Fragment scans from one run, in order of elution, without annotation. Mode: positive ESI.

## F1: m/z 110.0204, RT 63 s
77.9965: 9
82.9951: 58
87.0023: 42
89.0080: 52
90.0096: 49
102.0324: 40
110.0200: 100

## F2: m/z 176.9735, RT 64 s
89.9372: 6
91.0082: 5
97.9684: 8
100.9293: 5
104.0113: 5
106.9902: 17
114.9728: 20
115.9712: 10
116.9743: 16
117.9355: 15
125.0031: 24
128.9496: 32
132.0019: 11
135.9470: 5
144.9881: 5
145.9339: 6
146.9652: 16
148.9906: 6
150.0152: 15
153.9309: 6
158.0023: 100
158.9619: 96
159.0070: 7
159.9717: 7
160.0152: 5
168.0648: 8
169.9703: 9
176.9715: 62

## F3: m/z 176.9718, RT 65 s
88.9699: 4
106.9913: 22
107.9533: 4
108.9623: 4
114.9723: 12
116.9764: 4
117.9376: 7
118.0383: 5
118.9369: 6
125.0079: 7
128.9511: 19
135.0019: 4
135.9427: 4
141.9573: 7
146.9587: 4
147.0633: 7
158.0045: 100
158.9618: 56
159.0029: 6
159.9686: 10
160.0098: 10
160.1185: 4
171.0267: 6
173.0021: 4
176.9735: 24

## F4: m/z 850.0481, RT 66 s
222.9911: 9
240.9694: 7
245.9588: 6
299.9361: 9
317.9398: 7
319.9337: 13
326.1414: 10
344.9320: 8
391.9443: 6
431.9571: 11
469.9653: 6
508.1067: 5
542.6519: 5
561.9620: 7
563.9609: 10
564.9575: 6
584.0665: 7
611.9252: 6
618.8427: 7
655.9779: 8
675.9897: 14
677.0177: 7
686.8348: 10
808.0111: 100
808.9946: 17
810.0014: 6
813.1220: 5
850.0549: 26

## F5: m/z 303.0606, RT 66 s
110.9517: 17
132.9361: 19
176.9895: 47
186.1102: 15
191.0570: 20
194.9444: 15
195.0729: 22
205.0036: 27
209.9274: 18
212.9508: 19
214.1414: 15
215.9635: 29
217.9577: 47
226.8560: 17
226.8879: 15
235.8493: 21
235.9674: 100
241.1921: 19
262.0479: 21
266.2635: 19
273.0263: 15
276.0607: 18
279.0855: 15
279.1890: 15
280.8680: 24
281.8670: 24
284.2657: 26
300.8662: 20

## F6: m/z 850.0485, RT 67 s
127.0344: 12
291.9392: 11
321.9360: 11
328.9622: 8
359.9474: 10
399.0695: 11
432.9330: 16
441.9892: 8
452.9397: 9
460.9873: 10
471.9536: 14
481.9997: 6
523.9509: 12
543.9602: 18
563.9677: 9
566.9644: 7
581.0403: 8
594.0356: 9
635.9780: 9
675.9965: 24
693.9971: 8
695.9956: 8
708.6471: 7
761.7604: 7
808.0043: 100
809.0091: 18
809.9938: 11
850.0435: 34

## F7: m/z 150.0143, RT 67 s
90.9265: 13
112.9584: 22
130.9663: 25
132.0037: 100
133.0874: 21
150.0160: 39

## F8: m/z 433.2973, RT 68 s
164.9897: 22
176.9876: 14
180.0013: 23
180.0395: 16
194.9985: 32
195.9974: 20
208.0961: 21
210.9261: 15
232.0914: 15
271.0468: 26
281.1031: 23
283.0843: 17
305.2585: 13
321.1849: 13
322.1463: 20
332.0464: 21
352.1917: 15
357.9571: 15
370.9999: 19
371.1813: 20
373.8268: 18
374.0854: 18
382.9892: 14
386.9446: 22
389.8570: 21
429.0242: 16
431.2041: 14
433.2949: 100

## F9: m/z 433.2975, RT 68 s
155.9934: 11
165.9810: 8
179.0041: 19
181.9816: 10
182.9822: 11
185.1282: 13
192.9774: 10
194.9931: 11
197.0188: 10
204.9935: 8
210.9993: 13
213.0053: 17
217.0005: 9
219.0317: 9
229.0014: 11
270.0344: 9
292.7997: 9
308.7356: 9
318.2614: 11
322.1355: 12
336.0970: 10
392.9082: 16
393.9900: 10
409.2003: 10
410.0161: 8
413.2690: 12
416.2104: 10
433.2989: 100

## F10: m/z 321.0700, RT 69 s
95.0812: 22
151.9176: 5
166.9437: 21
183.9066: 18
191.0233: 27
194.9393: 15
204.9320: 27
204.9657: 14
212.9513: 57
213.1900: 25
214.0049: 6
215.0230: 30
217.9622: 100
218.9542: 42
224.9726: 26
225.9410: 21
228.9121: 14
230.9767: 19
235.9663: 41
255.8930: 24
258.9876: 32
266.8822: 15
295.8897: 14
303.0512: 22
304.0591: 9
304.9316: 12
316.8887: 15
321.0683: 24

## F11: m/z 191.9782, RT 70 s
105.9570: 55
107.9571: 57
123.9646: 35
127.9473: 34
128.9321: 23
128.9512: 17
129.9904: 16
132.9647: 25
133.9294: 20
133.9608: 29
146.9806: 30
149.0083: 31
149.9534: 100
150.9547: 19
166.9401: 23
167.9622: 85
169.9552: 35
169.9805: 25
172.9708: 55
174.9795: 48
180.9662: 16

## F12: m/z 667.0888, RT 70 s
207.9861: 10
232.7332: 6
244.9209: 12
269.9303: 6
290.9472: 10
292.9257: 12
309.9581: 9
331.9550: 10
342.1217: 11
362.6813: 14
393.9741: 7
454.8041: 10
457.9916: 7
477.9871: 8
493.0725: 8
513.2886: 8
540.0025: 11
544.8497: 12
555.0136: 10
558.0220: 8
559.3411: 10
575.2531: 8
602.1610: 10
622.0281: 100
623.0422: 12
624.0467: 25
643.4463: 8
650.2817: 6

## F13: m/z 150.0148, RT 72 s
88.0146: 23
88.0452: 14
120.0864: 12
121.9651: 9
130.9688: 15
131.0156: 15
131.9814: 15
132.0038: 73
133.0052: 14
135.1041: 18
150.0125: 100

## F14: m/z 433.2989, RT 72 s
164.9862: 14
173.9981: 14
179.0018: 17
179.9979: 11
180.9793: 6
198.9707: 11
229.0099: 9
238.0065: 11
249.0851: 23
249.9692: 13
267.0916: 8
285.2193: 9
285.8976: 16
291.0249: 14
307.2120: 8
314.0116: 14
321.0350: 7
326.8012: 7
327.2272: 6
328.8484: 11
369.8357: 12
376.8459: 9
391.2052: 10
394.7858: 11
396.1007: 14
433.2974: 100

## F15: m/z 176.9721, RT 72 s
106.9915: 30
107.9058: 5
116.9743: 12
117.9342: 17
117.9785: 4
123.0314: 6
125.0035: 12
128.9501: 42
132.0019: 6
134.9896: 20
136.9500: 5
140.1043: 8
141.9566: 7
146.9593: 15
150.0161: 10
153.9597: 11
154.9901: 6
158.0061: 100
158.9618: 48
159.9673: 15
160.0943: 9
176.9715: 45

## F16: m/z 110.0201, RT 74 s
87.0013: 6
90.9476: 14
96.0084: 25
98.0158: 24
98.1154: 8
99.0168: 17
110.0203: 100

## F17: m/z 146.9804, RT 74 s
105.9599: 15
106.0036: 10
106.9958: 24
120.0245: 26
123.9627: 18
124.0139: 24
128.9504: 34
130.0032: 51
130.0930: 14
130.9692: 28
146.9810: 100

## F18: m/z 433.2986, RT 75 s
160.9909: 13
180.9781: 27
182.0072: 11
194.9709: 16
194.9924: 24
195.9961: 11
197.0138: 7
198.9929: 22
213.0034: 15
228.9966: 14
230.0020: 9
232.9919: 10
241.0449: 16
243.9020: 12
252.0188: 8
281.1105: 15
302.1390: 8
307.9063: 10
319.1107: 13
325.1876: 10
353.2462: 15
361.1400: 10
364.1883: 7
366.9370: 7
395.1323: 11
397.1321: 7
404.9310: 9
433.2986: 100

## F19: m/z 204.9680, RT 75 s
114.0928: 7
128.9490: 15
129.9439: 5
131.9709: 6
133.9762: 5
135.9455: 5
136.9546: 5
140.9587: 5
142.9679: 13
145.9311: 41
148.9912: 7
159.1095: 5
162.9680: 8
163.9388: 22
163.9780: 7
174.1144: 18
175.9828: 8
178.9913: 5
181.9515: 42
185.9662: 6
186.9574: 100
187.9545: 15
189.0830: 7
192.1015: 11
194.9764: 5
199.9839: 7
200.9915: 5
204.9691: 42

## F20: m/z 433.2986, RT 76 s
87.9583: 13
131.9474: 12
140.0145: 12
157.1355: 8
179.0010: 20
180.0026: 12
194.9945: 12
197.0018: 12
214.9851: 10
218.0010: 8
229.0023: 20
229.0358: 9
235.9791: 8
240.0233: 11
266.0763: 7
267.0978: 14
272.0401: 10
281.1059: 8
295.0548: 10
304.7963: 8
311.1945: 9
329.1921: 12
338.9108: 10
352.1922: 9
358.1841: 7
410.1001: 9
412.2596: 8
433.2941: 100

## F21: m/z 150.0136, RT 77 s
90.9025: 17
123.9650: 16
125.0044: 19
126.9928: 3
132.0067: 36
150.0135: 100

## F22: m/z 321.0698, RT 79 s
90.0628: 23
102.1255: 28
132.9338: 44
133.1047: 36
143.9523: 27
159.1177: 31
160.9889: 16
176.9291: 14
180.9248: 17
182.9805: 26
186.8824: 20
194.9376: 100
205.9311: 21
210.9497: 24
212.9460: 25
213.9512: 27
217.9543: 76
218.9717: 29
220.9843: 50
227.8828: 27
235.9724: 48
241.9403: 26
243.7833: 10
248.0550: 22
267.2655: 35
281.0497: 22
302.0803: 25
303.0833: 21

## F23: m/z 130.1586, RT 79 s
108.0214: 11
110.0205: 19
111.9702: 16
112.9661: 9
113.9617: 13
116.9856: 11
120.0256: 11
130.1582: 100

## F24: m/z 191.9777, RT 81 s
91.0209: 10
96.9644: 12
97.9871: 13
105.9605: 20
107.9590: 15
123.9628: 78
126.9874: 12
127.9808: 14
133.9604: 17
135.1186: 19
135.9702: 17
142.9642: 25
146.9865: 13
147.0208: 17
149.9530: 100
150.9505: 23
151.9508: 80
163.0507: 19
165.0329: 17
167.9661: 35
168.9619: 17
169.9590: 17
170.9697: 15
172.9801: 18
173.0418: 16
174.1201: 15
179.9969: 14
180.9534: 13

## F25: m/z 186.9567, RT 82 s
100.9348: 10
105.9330: 17
107.9506: 9
114.9712: 15
118.9471: 10
119.9507: 17
124.9547: 18
128.9513: 30
130.1186: 12
130.9683: 13
132.9671: 10
141.9551: 10
142.9621: 13
142.9855: 15
145.9297: 33
146.1079: 18
146.9752: 13
153.0911: 9
153.9669: 10
159.9659: 11
163.1163: 51
163.9430: 100
164.9359: 13
165.9493: 11
169.9795: 11
181.9519: 45
183.1259: 10
186.9555: 55

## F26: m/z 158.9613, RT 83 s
97.9683: 49
106.9919: 100
113.9601: 11
114.0868: 24
114.9566: 19
114.9767: 12
115.0938: 13
116.9722: 29
117.9330: 8
117.9812: 15
125.0036: 58
128.9491: 52
130.0047: 11
134.9846: 11
135.9278: 10
135.9447: 13
141.9581: 37
146.9643: 16
152.9980: 19
158.9626: 61

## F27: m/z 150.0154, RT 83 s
91.0542: 16
115.9659: 19
131.9278: 14
131.9643: 27
132.0022: 100
150.0160: 42

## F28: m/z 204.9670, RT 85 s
101.9414: 18
115.0712: 18
115.9809: 11
118.9776: 19
124.9624: 7
128.9521: 15
128.9805: 14
139.9809: 22
145.9349: 56
158.9941: 14
163.9394: 27
164.0264: 18
168.1000: 24
174.1112: 48
174.1642: 11
175.1088: 16
178.9954: 22
181.9505: 43
186.0061: 8
186.1158: 11
186.9595: 40
187.0160: 12
188.1157: 14
204.9680: 100

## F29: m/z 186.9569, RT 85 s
81.0155: 9
84.0894: 13
100.9331: 12
101.9366: 17
105.9345: 14
113.9665: 11
114.9732: 20
118.9405: 16
128.9503: 26
129.0540: 10
129.9664: 12
141.9595: 18
142.0893: 14
145.1065: 15
145.8957: 9
145.9296: 60
146.9247: 9
146.9613: 38
158.0785: 10
159.9744: 11
162.9539: 9
163.1160: 100
163.9422: 58
168.1028: 15
169.9801: 9
181.1232: 14
181.9510: 92
186.9561: 75

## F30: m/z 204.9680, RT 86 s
100.9314: 7
105.9348: 6
113.0583: 8
130.0524: 11
144.0714: 9
145.9244: 20
146.9631: 6
148.9798: 6
150.9624: 5
158.9645: 27
163.9382: 31
164.9436: 11
166.9505: 8
168.0999: 18
169.0878: 7
180.0171: 8
181.9545: 12
186.9588: 100
187.9557: 14
187.9902: 9
204.9671: 45

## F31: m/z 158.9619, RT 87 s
97.9678: 51
97.9879: 23
106.9914: 38
113.9652: 68
114.0903: 100
114.9708: 19
115.1012: 20
117.9323: 34
117.9562: 27
118.9437: 15
125.0037: 63
125.0217: 26
131.9757: 13
135.9521: 19
139.9691: 13
141.0759: 17
141.9575: 85
142.0074: 5
146.9628: 23
158.9615: 43

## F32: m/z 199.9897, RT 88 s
90.9497: 8
96.9577: 23
106.9934: 19
111.9660: 12
125.0013: 19
128.9525: 52
129.9727: 9
137.9615: 10
141.9352: 12
141.9640: 15
153.9554: 9
155.9705: 8
158.0041: 75
158.9370: 17
158.9624: 100
159.9910: 10
167.1079: 10
171.0155: 10
172.0984: 12
176.0143: 29
176.9692: 37
176.9964: 12
177.9820: 37
181.1247: 10
182.0790: 12
182.9628: 11
182.9832: 12
199.9897: 27

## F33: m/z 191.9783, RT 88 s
104.9769: 39
105.9602: 21
107.9589: 30
121.9612: 21
123.9646: 91
131.9503: 25
133.9615: 30
134.9697: 25
141.9605: 22
146.9812: 70
149.9513: 75
151.9480: 41
151.9940: 17
165.0175: 10
166.9645: 21
167.9695: 100
168.9629: 37
169.9584: 34
175.0938: 23
179.8613: 42

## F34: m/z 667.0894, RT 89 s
250.9104: 8
252.9308: 9
267.9590: 8
298.9393: 9
325.9043: 11
401.2325: 6
408.8471: 6
477.9891: 12
504.2761: 5
540.0142: 11
541.0245: 6
556.0533: 7
558.0042: 6
622.0292: 100
623.0350: 24
641.6385: 5

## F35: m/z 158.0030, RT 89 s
96.9635: 12
106.9908: 100
107.0114: 13
114.9715: 41
116.9792: 56
117.9375: 12
125.0044: 55
127.9509: 21
139.9606: 23
158.0013: 74

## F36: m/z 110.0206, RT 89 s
89.0065: 20
96.0094: 23
110.0196: 100

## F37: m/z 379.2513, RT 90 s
99.1131: 5
108.0458: 14
151.0987: 11
191.9776: 11
193.0521: 15
194.0520: 8
194.9422: 12
209.0465: 47
210.0488: 13
211.0571: 9
231.0825: 4
234.0780: 12
242.0509: 8
248.9296: 10
250.9508: 7
277.1442: 7
293.1466: 12
295.1536: 7
313.1594: 11
314.9664: 13
316.1856: 6
324.0648: 6
338.8724: 10
339.8558: 4
353.0585: 6
361.2411: 11
377.3430: 13
379.2501: 100

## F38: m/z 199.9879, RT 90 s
88.9679: 7
96.9659: 14
97.1054: 12
106.9922: 31
114.9698: 22
115.9774: 12
117.9354: 22
128.9494: 44
129.9498: 14
135.9452: 16
141.9559: 13
144.9954: 10
150.9783: 8
153.9567: 11
158.0015: 43
158.9287: 11
158.9600: 100
158.9823: 11
159.9887: 10
160.9525: 10
165.9474: 12
168.9604: 12
176.0105: 38
176.9704: 72
177.9550: 19
177.9857: 6
182.9637: 27
183.1761: 17

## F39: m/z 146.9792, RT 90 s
121.9641: 18
123.9672: 36
124.0145: 30
128.9508: 100
130.0072: 42
146.9831: 38

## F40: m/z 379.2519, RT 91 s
131.9587: 15
193.0572: 37
196.0021: 13
209.0471: 19
211.0635: 9
212.0545: 7
213.1600: 12
218.8627: 10
227.0194: 14
227.8150: 4
243.8898: 6
246.0628: 8
254.9077: 13
275.1075: 14
293.1421: 15
294.1431: 17
296.1432: 11
307.1489: 10
318.1685: 7
327.3918: 13
329.9268: 12
339.2698: 19
356.8377: 8
361.2390: 31
362.3263: 10
363.2137: 9
363.8685: 6
379.2517: 100

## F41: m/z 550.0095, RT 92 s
210.0110: 12
238.9966: 22
239.0938: 10
297.8994: 20
319.2188: 12
325.6542: 6
326.9460: 13
341.1072: 18
371.1060: 23
374.3977: 28
410.7730: 13
420.9589: 14
456.9623: 17
464.2098: 6
471.3686: 7
474.9297: 18
483.9044: 20
491.8883: 22
492.5443: 7
496.1949: 8
512.9945: 7
519.5730: 25
526.9960: 100
527.5027: 16
530.6608: 4
538.4759: 18
538.9919: 12

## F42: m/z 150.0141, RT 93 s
80.9981: 18
90.9712: 20
91.0570: 19
97.9703: 5
99.0041: 18
105.9695: 8
131.9396: 17
132.0040: 27
150.0158: 100

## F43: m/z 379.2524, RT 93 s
81.0703: 12
153.0041: 14
163.0392: 8
170.9654: 11
193.0486: 33
209.0457: 54
224.0051: 9
226.8800: 11
258.9910: 11
277.1507: 17
283.7794: 17
287.2617: 12
293.1379: 9
294.1409: 27
295.1519: 8
306.2155: 8
312.0781: 13
317.2048: 8
329.8289: 13
335.2812: 12
337.3184: 12
344.9642: 13
355.1975: 16
357.2219: 13
360.1921: 13
361.2381: 11
361.2690: 9
379.2500: 100

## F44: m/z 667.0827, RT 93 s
195.8951: 7
208.0367: 6
212.9174: 12
226.9921: 9
229.9519: 9
247.9273: 7
248.9227: 5
265.9453: 8
269.9392: 5
318.9445: 7
322.1989: 5
369.1933: 6
391.9987: 8
404.7350: 5
431.9891: 8
477.0125: 9
477.9817: 15
478.9829: 6
489.5764: 8
538.0344: 7
539.9594: 5
540.0306: 8
558.0242: 11
609.0494: 7
618.3822: 5
622.0311: 100
623.0347: 22
631.7055: 7

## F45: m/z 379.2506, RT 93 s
123.9644: 9
149.0286: 7
176.1001: 8
190.0704: 6
193.0550: 28
198.9116: 9
209.0494: 44
210.0469: 9
210.0673: 8
211.0614: 7
226.0465: 9
229.0199: 7
238.8453: 7
241.2612: 11
244.2117: 10
258.9388: 9
293.1435: 18
294.1476: 9
310.9698: 8
313.1822: 8
317.7390: 12
337.1365: 11
361.2379: 14
361.3038: 8
362.2425: 10
366.0113: 6
377.2358: 7
379.2499: 100

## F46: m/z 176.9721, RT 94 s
106.9903: 71
114.9674: 8
116.9754: 54
117.9306: 19
124.9997: 10
128.9381: 14
130.0035: 6
132.0058: 32
135.9437: 14
135.9866: 14
139.9660: 16
150.0078: 11
157.9583: 17
158.0017: 100
158.1055: 24
158.9610: 62
159.9694: 18
164.9740: 16
176.9730: 57

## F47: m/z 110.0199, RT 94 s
88.5067: 11
89.5070: 22
98.5121: 100
99.0483: 8
99.1433: 5
99.1632: 5
110.0198: 26

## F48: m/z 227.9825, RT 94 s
90.9480: 8
105.9327: 7
107.9497: 8
109.1047: 9
114.9676: 8
123.9429: 7
124.9617: 8
128.9480: 13
135.9455: 5
141.9597: 6
145.9355: 16
155.1771: 7
158.9616: 11
163.9404: 28
173.0135: 5
181.9538: 9
183.0573: 8
186.9563: 100
204.9646: 25
209.1918: 7
209.9479: 5
227.9850: 15

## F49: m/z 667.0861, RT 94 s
219.0876: 5
228.9154: 5
269.9381: 11
274.8102: 6
287.9489: 7
289.9408: 6
296.9367: 8
297.9343: 9
329.9579: 5
331.9507: 6
364.8924: 6
393.9766: 4
397.1117: 6
455.9886: 13
467.9664: 6
496.7694: 4
538.0198: 7
540.0079: 8
541.0034: 6
558.0233: 5
565.1069: 6
582.0043: 8
622.0319: 100
622.9788: 4
623.0336: 11
624.0354: 7
634.0691: 6
647.6260: 4

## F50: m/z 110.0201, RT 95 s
78.0039: 38
90.9476: 17
96.0136: 25
98.0139: 33
99.0155: 45
99.9913: 4
110.0207: 100

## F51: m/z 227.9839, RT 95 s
95.0797: 5
105.9378: 30
114.9719: 22
135.9437: 18
140.9599: 18
142.9860: 15
145.9315: 70
146.9332: 18
146.9637: 34
151.0390: 16
159.0826: 11
163.9420: 41
174.9420: 18
181.9510: 63
186.9546: 100
187.9108: 16
203.0500: 26
204.9662: 35
208.9216: 20

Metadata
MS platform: maXis
Sample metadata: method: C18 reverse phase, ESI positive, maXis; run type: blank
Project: Children Saliva
